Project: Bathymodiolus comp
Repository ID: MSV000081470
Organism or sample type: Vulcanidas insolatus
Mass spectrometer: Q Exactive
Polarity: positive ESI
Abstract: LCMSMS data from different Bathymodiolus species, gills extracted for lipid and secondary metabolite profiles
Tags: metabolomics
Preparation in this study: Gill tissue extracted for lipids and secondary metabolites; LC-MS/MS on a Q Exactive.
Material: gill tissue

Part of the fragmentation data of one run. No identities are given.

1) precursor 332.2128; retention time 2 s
[
{98.985, 94}
{176.989, 9}
{259.878, 9}
{260.875, 26}
{261.856, 4}
{270.270, 11}
{286.854, 9}
{303.868, 11}
{304.864, 33}
{332.212, 100}
]

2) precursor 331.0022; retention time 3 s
[
{98.985, 100}
{174.992, 4}
{176.989, 8}
{258.877, 10}
{269.267, 19}
{302.867, 11}
]

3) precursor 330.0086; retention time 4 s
[
{98.985, 100}
{174.992, 6}
{176.989, 6}
{258.877, 5}
{268.263, 71}
{269.267, 15}
{302.867, 6}
]

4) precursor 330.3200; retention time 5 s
[
{98.985, 100}
{174.992, 5}
{176.989, 8}
{258.877, 10}
{268.263, 34}
{269.267, 23}
{302.867, 13}
]

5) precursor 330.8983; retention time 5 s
[
{98.984, 100}
{174.992, 5}
{176.989, 8}
{258.877, 11}
{269.267, 21}
{302.867, 13}
]

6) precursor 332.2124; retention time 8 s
[
{98.985, 89}
{176.989, 8}
{242.865, 4}
{259.878, 6}
{260.875, 26}
{261.856, 4}
{269.267, 4}
{270.270, 9}
{286.853, 7}
{303.866, 8}
{304.865, 34}
{332.213, 100}
]

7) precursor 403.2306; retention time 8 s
[
{67.058, 12}
{150.008, 2}
{168.076, 2}
{266.897, 3}
{287.146, 3}
{313.202, 3}
{331.208, 4}
{345.186, 3}
{403.230, 100}
]

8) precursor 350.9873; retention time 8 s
[
{101.060, 100}
{139.015, 34}
{196.975, 9}
{215.024, 4}
{272.981, 31}
{274.871, 19}
{274.979, 50}
{350.988, 51}
]

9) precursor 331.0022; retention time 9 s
[
{98.985, 100}
{174.992, 5}
{176.989, 9}
{258.877, 14}
{269.267, 26}
{284.856, 5}
{302.867, 16}
]

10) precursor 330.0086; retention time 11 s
[
{98.985, 100}
{174.992, 7}
{176.989, 5}
{268.263, 57}
{269.267, 13}
]

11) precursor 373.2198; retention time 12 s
[
{73.047, 6}
{91.058, 22}
{93.054, 3}
{264.879, 1}
{270.975, 1}
{285.012, 2}
{286.009, 1}
{287.007, 12}
{288.007, 1}
{305.018, 1}
{357.067, 3}
{373.220, 100}
]

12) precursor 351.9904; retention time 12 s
[
{59.050, 15}
{101.060, 100}
{102.063, 4}
{139.015, 35}
{272.982, 13}
{274.979, 39}
{290.246, 4}
{351.990, 4}
]

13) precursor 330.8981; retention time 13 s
[
{98.985, 100}
{174.992, 5}
{176.989, 8}
{258.877, 11}
{269.267, 24}
{284.856, 4}
{302.867, 13}
]

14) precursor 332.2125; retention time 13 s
[
{98.985, 89}
{100.989, 4}
{176.989, 8}
{242.865, 5}
{259.879, 6}
{260.875, 24}
{261.857, 4}
{270.269, 9}
{286.854, 7}
{303.866, 9}
{304.864, 27}
{320.870, 4}
{332.212, 100}
]

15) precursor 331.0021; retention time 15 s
[
{98.985, 100}
{174.992, 5}
{176.989, 8}
{258.877, 12}
{269.267, 22}
{284.856, 4}
{302.867, 15}
]

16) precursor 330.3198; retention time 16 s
[
{98.985, 100}
{174.992, 5}
{176.989, 9}
{258.877, 11}
{268.263, 32}
{269.267, 26}
{284.857, 4}
{302.867, 13}
]

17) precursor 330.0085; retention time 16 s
[
{98.985, 100}
{174.992, 7}
{176.989, 5}
{258.877, 4}
{268.263, 67}
{269.267, 15}
{302.867, 5}
]

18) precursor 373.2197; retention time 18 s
[
{73.047, 6}
{91.058, 23}
{92.057, 1}
{93.055, 4}
{253.882, 1}
{264.880, 1}
{270.976, 1}
{285.009, 5}
{286.009, 3}
{287.007, 13}
{305.019, 1}
{357.068, 4}
{373.219, 100}
]

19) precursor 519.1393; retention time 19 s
[
{73.047, 5}
{91.058, 26}
{149.045, 10}
{167.055, 44}
{225.044, 4}
{239.094, 9}
{281.051, 12}
{299.062, 100}
{300.062, 14}
{344.976, 28}
{359.027, 14}
]

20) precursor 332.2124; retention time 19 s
[
{98.985, 82}
{100.989, 4}
{176.989, 10}
{259.878, 8}
{260.875, 23}
{261.856, 4}
{270.270, 10}
{286.854, 8}
{303.867, 9}
{304.864, 24}
{332.212, 100}
]

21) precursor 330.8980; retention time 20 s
[
{98.984, 100}
{174.992, 5}
{176.989, 8}
{258.877, 10}
{269.267, 23}
{302.867, 12}
]

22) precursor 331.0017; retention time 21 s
[
{98.985, 100}
{174.992, 5}
{176.989, 10}
{258.877, 10}
{269.267, 21}
{302.867, 11}
]

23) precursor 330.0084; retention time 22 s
[
{98.985, 100}
{174.992, 7}
{176.989, 5}
{258.877, 4}
{268.263, 66}
{269.267, 13}
{302.867, 4}
]

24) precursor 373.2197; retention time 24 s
[
{73.047, 7}
{91.058, 25}
{93.054, 4}
{270.976, 3}
{285.010, 3}
{286.009, 3}
{287.007, 15}
{301.059, 1}
{305.018, 1}
{357.069, 5}
{373.220, 100}
]

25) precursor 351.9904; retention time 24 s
[
{59.050, 12}
{101.060, 100}
{139.015, 23}
{272.981, 13}
{274.979, 36}
{351.990, 8}
]

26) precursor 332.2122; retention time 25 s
[
{98.985, 86}
{100.989, 4}
{176.990, 6}
{242.865, 3}
{259.878, 8}
{260.875, 22}
{261.855, 4}
{270.269, 11}
{286.854, 7}
{303.868, 9}
{304.865, 29}
{320.870, 4}
{332.212, 100}
]

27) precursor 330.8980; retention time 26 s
[
{98.985, 100}
{174.992, 5}
{176.989, 9}
{258.877, 11}
{269.267, 24}
{284.856, 4}
{302.867, 13}
]

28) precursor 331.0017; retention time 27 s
[
{98.985, 100}
{174.992, 5}
{176.989, 9}
{258.877, 12}
{269.267, 22}
{284.856, 4}
{302.867, 14}
]

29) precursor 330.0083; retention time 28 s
[
{98.985, 100}
{174.992, 7}
{176.989, 5}
{268.263, 61}
{269.267, 12}
{302.867, 4}
]

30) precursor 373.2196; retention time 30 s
[
{73.047, 6}
{91.058, 26}
{93.055, 5}
{270.976, 2}
{285.010, 3}
{286.011, 3}
{287.007, 13}
{305.018, 1}
{357.068, 4}
{373.220, 100}
]

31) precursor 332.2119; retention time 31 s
[
{98.985, 99}
{176.989, 7}
{242.864, 4}
{259.878, 7}
{260.875, 23}
{261.856, 4}
{270.270, 10}
{286.855, 7}
{303.866, 9}
{304.864, 27}
{332.213, 100}
]

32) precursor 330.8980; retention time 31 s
[
{98.985, 100}
{174.992, 5}
{176.989, 8}
{258.877, 11}
{269.266, 23}
{302.867, 12}
]

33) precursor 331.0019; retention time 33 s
[
{98.985, 100}
{174.992, 5}
{176.989, 8}
{258.877, 10}
{269.267, 21}
{302.867, 13}
]

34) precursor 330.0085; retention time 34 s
[
{98.985, 100}
{174.992, 7}
{176.989, 5}
{258.877, 4}
{268.263, 70}
{269.267, 14}
{302.867, 6}
]

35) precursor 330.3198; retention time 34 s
[
{98.985, 100}
{174.992, 5}
{176.989, 8}
{258.877, 11}
{268.263, 38}
{269.267, 25}
{284.855, 4}
{302.867, 12}
]

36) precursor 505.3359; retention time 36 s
[
{80.948, 28}
{82.945, 10}
{96.922, 8}
{98.919, 4}
{112.896, 4}
{120.003, 11}
{140.068, 31}
{156.042, 5}
{166.084, 4}
{169.986, 29}
{185.960, 13}
{213.926, 4}
{215.923, 5}
{229.011, 3}
{309.004, 3}
{316.984, 3}
{338.030, 5}
{358.986, 3}
{388.011, 5}
{389.013, 4}
{390.008, 3}
{505.335, 100}
]

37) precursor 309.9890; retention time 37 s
[
{80.948, 26}
{82.945, 5}
{96.922, 5}
{98.919, 4}
{120.003, 10}
{135.977, 5}
{140.068, 6}
{166.084, 100}
{167.087, 9}
{169.986, 11}
{225.039, 4}
{252.981, 5}
]

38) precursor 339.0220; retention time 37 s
[
{80.948, 100}
{82.027, 15}
{82.945, 18}
{96.922, 82}
{98.919, 36}
{112.896, 10}
{120.003, 21}
{134.019, 13}
{140.068, 80}
{156.042, 49}
{165.996, 33}
{166.084, 45}
{169.986, 63}
{184.007, 10}
{185.961, 10}
{192.024, 20}
{213.033, 13}
{221.018, 13}
{223.955, 20}
{279.976, 10}
{280.091, 13}
{297.992, 13}
]

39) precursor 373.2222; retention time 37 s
[
{80.948, 68}
{82.945, 37}
{96.922, 19}
{112.896, 23}
{114.893, 11}
{120.003, 61}
{135.977, 11}
{140.068, 100}
{141.072, 6}
{156.042, 15}
{166.084, 35}
{169.986, 46}
{182.058, 13}
{184.979, 6}
{185.960, 13}
{187.957, 8}
{196.866, 7}
{201.934, 7}
{226.044, 7}
{254.978, 17}
{257.148, 8}
{373.219, 57}
]

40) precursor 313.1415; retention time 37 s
[
{80.948, 82}
{82.027, 4}
{82.945, 33}
{96.922, 7}
{98.919, 10}
{112.896, 13}
{120.003, 81}
{135.977, 17}
{140.068, 98}
{141.072, 6}
{156.042, 10}
{166.084, 100}
{167.088, 5}
{169.986, 29}
{181.010, 5}
{185.960, 17}
{187.957, 7}
{196.868, 7}
{214.086, 6}
{225.039, 4}
{252.981, 12}
{254.978, 18}
]

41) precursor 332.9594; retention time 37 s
[
{80.948, 50}
{82.945, 19}
{90.977, 5}
{96.922, 18}
{98.919, 10}
{112.896, 14}
{120.003, 37}
{140.068, 87}
{141.072, 4}
{156.042, 15}
{166.084, 8}
{169.986, 57}
{184.980, 34}
{185.960, 100}
{201.934, 8}
{213.926, 6}
{215.923, 16}
{273.006, 7}
{291.016, 22}
{292.017, 6}
{293.013, 5}
]

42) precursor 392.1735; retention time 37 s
[
{80.948, 34}
{82.945, 15}
{96.922, 18}
{98.919, 9}
{112.896, 26}
{120.003, 41}
{140.068, 100}
{141.072, 8}
{149.023, 31}
{156.042, 20}
{166.084, 8}
{169.986, 73}
{185.960, 39}
{187.957, 8}
{201.934, 14}
{213.926, 7}
{215.923, 16}
{249.075, 46}
{275.091, 95}
{276.093, 9}
{331.977, 8}
{392.169, 12}
]

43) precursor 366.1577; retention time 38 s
[
{80.948, 22}
{82.945, 7}
{96.922, 25}
{98.919, 7}
{112.896, 21}
{114.893, 17}
{120.003, 44}
{134.019, 10}
{135.977, 8}
{140.068, 40}
{156.042, 30}
{166.084, 23}
{169.986, 17}
{182.058, 13}
{185.960, 8}
{187.957, 8}
{213.926, 6}
{249.075, 100}
{250.077, 8}
{366.154, 8}
]

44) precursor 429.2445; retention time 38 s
[
{80.948, 23}
{82.945, 6}
{96.922, 15}
{98.919, 10}
{112.896, 17}
{114.893, 6}
{120.003, 40}
{135.977, 27}
{140.068, 100}
{141.072, 5}
{156.042, 46}
{164.921, 6}
{166.084, 43}
{169.986, 17}
{182.058, 7}
{185.960, 36}
{187.957, 4}
{252.981, 18}
{254.978, 9}
]

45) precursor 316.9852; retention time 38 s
[
{80.948, 11}
{82.945, 6}
{96.922, 7}
{112.896, 6}
{140.068, 30}
{169.986, 100}
{184.980, 5}
{185.960, 18}
{201.934, 7}
]

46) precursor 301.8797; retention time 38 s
[
{80.948, 31}
{96.922, 16}
{112.896, 16}
{120.003, 21}
{140.068, 56}
{153.991, 4}
{156.042, 25}
{158.040, 5}
{166.084, 33}
{169.986, 66}
{184.055, 8}
{184.980, 19}
{185.960, 100}
{218.983, 22}
{219.985, 8}
{232.015, 6}
{240.232, 22}
{242.938, 5}
{260.010, 13}
{261.011, 6}
]

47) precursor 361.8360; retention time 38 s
[
{80.948, 19}
{82.945, 5}
{96.922, 13}
{98.919, 8}
{112.896, 14}
{114.893, 5}
{120.003, 43}
{140.068, 71}
{156.042, 55}
{157.045, 4}
{166.084, 7}
{169.986, 42}
{184.980, 5}
{185.960, 100}
{187.957, 12}
{214.006, 8}
{302.964, 6}
]

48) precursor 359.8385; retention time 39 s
[
{80.948, 12}
{96.922, 18}
{112.896, 12}
{120.003, 10}
{140.068, 50}
{153.991, 5}
{156.042, 21}
{166.084, 19}
{169.986, 57}
{182.058, 5}
{184.980, 8}
{185.960, 100}
]

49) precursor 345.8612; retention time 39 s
[
{80.948, 6}
{96.922, 10}
{112.896, 6}
{120.003, 5}
{140.068, 100}
{141.072, 6}
{156.042, 17}
{169.965, 5}
{169.986, 92}
]

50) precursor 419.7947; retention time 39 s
[
{80.948, 13}
{96.922, 17}
{98.919, 9}
{112.896, 21}
{114.893, 8}
{120.003, 28}
{135.977, 4}
{140.068, 97}
{141.072, 5}
{156.042, 100}
{157.046, 6}
{166.084, 12}
{169.986, 55}
{185.960, 97}
{187.957, 8}
{242.938, 4}
{276.093, 5}
{300.987, 4}
{302.963, 11}
]

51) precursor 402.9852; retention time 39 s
[
{80.948, 4}
{96.922, 8}
{112.896, 11}
{120.003, 6}
{140.068, 100}
{156.042, 14}
{166.084, 4}
{169.986, 42}
{182.058, 6}
]

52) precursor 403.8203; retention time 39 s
[
{80.948, 5}
{96.922, 10}
{112.896, 12}
{114.893, 5}
{120.003, 6}
{140.068, 100}
{141.072, 5}
{156.042, 17}
{166.084, 4}
{169.965, 4}
{169.986, 64}
{182.058, 6}
]

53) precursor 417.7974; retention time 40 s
[
{80.948, 9}
{96.922, 21}
{98.919, 6}
{112.896, 17}
{114.893, 5}
{118.086, 4}
{120.003, 10}
{135.977, 6}
{140.068, 86}
{153.991, 5}
{156.042, 44}
{164.920, 4}
{166.084, 30}
{169.986, 58}
{182.058, 4}
{185.960, 100}
{240.232, 5}
{242.938, 10}
{275.091, 17}
{300.987, 10}
{302.964, 5}
]

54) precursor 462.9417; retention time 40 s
[
{96.922, 8}
{112.896, 12}
{114.893, 5}
{120.003, 5}
{140.068, 100}
{141.072, 5}
{156.042, 32}
{166.084, 6}
{169.986, 32}
{182.058, 8}
{185.960, 7}
{319.127, 8}
{345.142, 9}
]

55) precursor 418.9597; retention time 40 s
[
{80.948, 11}
{96.922, 12}
{98.919, 6}
{112.896, 15}
{114.893, 5}
{120.003, 18}
{140.068, 87}
{141.072, 4}
{156.042, 100}
{166.084, 15}
{169.986, 42}
{185.960, 63}
{187.957, 6}
{240.233, 4}
{242.938, 7}
{275.091, 11}
{300.988, 5}
{302.964, 11}
{361.002, 4}
]

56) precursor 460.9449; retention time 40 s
[
{96.922, 7}
{112.896, 11}
{120.003, 7}
{135.977, 4}
{140.068, 100}
{156.042, 25}
{166.084, 13}
{169.986, 35}
{182.058, 10}
{185.960, 6}
]

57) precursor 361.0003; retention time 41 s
[
{80.948, 20}
{96.922, 11}
{98.919, 7}
{112.896, 12}
{114.893, 5}
{120.003, 29}
{140.068, 89}
{156.042, 100}
{166.084, 13}
{169.986, 53}
{184.980, 11}
{185.960, 84}
{187.957, 9}
{214.006, 16}
{242.938, 4}
{302.963, 8}
{303.140, 4}
]

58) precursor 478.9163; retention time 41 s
[
{80.948, 5}
{96.922, 9}
{98.919, 4}
{112.896, 16}
{114.893, 7}
{120.003, 13}
{140.068, 100}
{141.072, 5}
{156.042, 86}
{157.046, 5}
{158.040, 5}
{166.084, 12}
{169.986, 30}
{182.058, 5}
{185.960, 56}
{187.957, 7}
{302.964, 8}
{304.962, 5}
{331.976, 8}
]

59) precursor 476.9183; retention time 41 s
[
{80.948, 7}
{96.922, 12}
{98.919, 4}
{112.896, 16}
{114.893, 6}
{120.003, 12}
{135.977, 6}
{140.068, 100}
{141.072, 4}
{156.042, 100}
{157.046, 4}
{166.084, 25}
{169.986, 35}
{182.058, 11}
{185.960, 71}
{187.957, 6}
{242.939, 5}
{243.918, 5}
{300.988, 9}
{302.964, 10}
]

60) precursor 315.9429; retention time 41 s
[
{80.948, 11}
{82.945, 7}
{140.068, 100}
{141.072, 6}
{169.986, 75}
{184.980, 7}
{185.960, 10}
{257.147, 9}
]

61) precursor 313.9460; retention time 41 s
[
{80.948, 23}
{82.945, 8}
{120.003, 13}
{135.977, 8}
{140.068, 100}
{166.084, 43}
{167.087, 5}
{185.960, 5}
{257.147, 6}
]

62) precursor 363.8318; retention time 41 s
[
{80.948, 24}
{82.945, 11}
{96.922, 16}
{98.919, 12}
{112.896, 21}
{114.893, 10}
{120.003, 74}
{140.068, 100}
{141.072, 8}
{156.042, 60}
{157.045, 4}
{158.040, 13}
{166.084, 24}
{169.986, 54}
{180.895, 6}
{184.980, 5}
{185.960, 99}
{186.962, 6}
{187.957, 35}
{201.934, 5}
{216.927, 6}
{304.961, 7}
]

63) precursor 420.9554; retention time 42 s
[
{80.948, 12}
{82.945, 4}
{96.922, 9}
{98.919, 6}
{112.896, 20}
{114.893, 8}
{120.003, 25}
{140.068, 100}
{141.072, 6}
{156.042, 89}
{157.046, 5}
{158.040, 8}
{166.084, 8}
{169.986, 38}
{185.960, 41}
{187.957, 9}
{302.963, 8}
{304.961, 8}
]
